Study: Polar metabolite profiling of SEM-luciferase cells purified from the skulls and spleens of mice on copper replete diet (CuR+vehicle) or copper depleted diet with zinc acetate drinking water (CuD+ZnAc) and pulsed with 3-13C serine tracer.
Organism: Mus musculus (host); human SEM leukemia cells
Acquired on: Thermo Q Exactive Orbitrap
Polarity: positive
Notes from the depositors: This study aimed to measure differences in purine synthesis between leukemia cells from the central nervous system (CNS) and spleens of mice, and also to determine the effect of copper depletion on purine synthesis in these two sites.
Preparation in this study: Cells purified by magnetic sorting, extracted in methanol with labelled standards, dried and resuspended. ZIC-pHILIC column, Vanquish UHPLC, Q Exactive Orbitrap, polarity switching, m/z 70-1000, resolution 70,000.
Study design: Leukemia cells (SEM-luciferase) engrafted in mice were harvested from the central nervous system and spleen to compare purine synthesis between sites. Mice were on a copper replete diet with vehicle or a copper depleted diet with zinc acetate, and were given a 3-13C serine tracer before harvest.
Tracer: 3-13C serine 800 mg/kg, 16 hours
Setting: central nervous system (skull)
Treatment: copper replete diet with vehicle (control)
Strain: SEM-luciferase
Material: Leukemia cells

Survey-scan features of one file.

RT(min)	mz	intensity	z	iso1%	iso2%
6.69	172.096	1.2e5	-	-	-
6.71	363.075	2.3e5	-	-	-
6.71	214.030	1.9e5	-	-	-
6.71	156.080	1.7e5	-	-	-
6.73	89.115	9.2e5	-	-	-
6.73	172.066	4.0e5	-	-	-
6.73	281.130	3.3e5	-	-	-
6.73	145.099	2.0e5	-	-	-
6.73	298.085	1.8e5	-	-	-
6.73	216.083	1.6e5	-	-	-
6.73	149.100	1.6e5	-	-	-
6.73	255.200	1.5e5	-	-	-
6.73	375.073	1.5e5	-	-	-
6.73	155.106	1.3e5	-	-	-
6.73	608.937	1.3e5	-	-	-
6.73	287.242	1.0e5	-	-	-
6.75	176.110	3.4e5	-	-	-
6.75	188.034	3.0e5	-	-	-
6.75	256.221	1.6e5	-	-	-
6.75	254.102	1.5e5	-	-	-
6.76	156.101	1.9e5	-	-	-
6.76	184.072	1.5e5	-	-	-
6.78	149.026	4.4e5	-	-	-
6.78	289.984	2.1e5	-	-	-
6.78	353.308	2.0e5	-	-	-
6.78	429.264	1.9e5	-	-	-
6.78	185.055	1.9e5	-	-	-
6.78	164.055	1.4e5	-	-	-
6.80	162.076	7.6e5	-	-	-
6.82	211.167	2.6e5	-	-	-
6.82	460.012	2.4e5	-	-	-
6.82	168.048	2.0e5	-	-	-
6.82	207.095	2.0e5	-	-	-
6.82	407.051	1.7e5	-	-	-
6.84	112.086	1.2e6	-	-	-
6.84	687.948	1.2e6	1	28	-
6.84	122.071	4.8e5	-	-	-
6.84	140.081	4.6e5	-	-	-
6.84	116.067	3.6e5	-	-	-
6.84	214.069	3.4e5	-	-	-
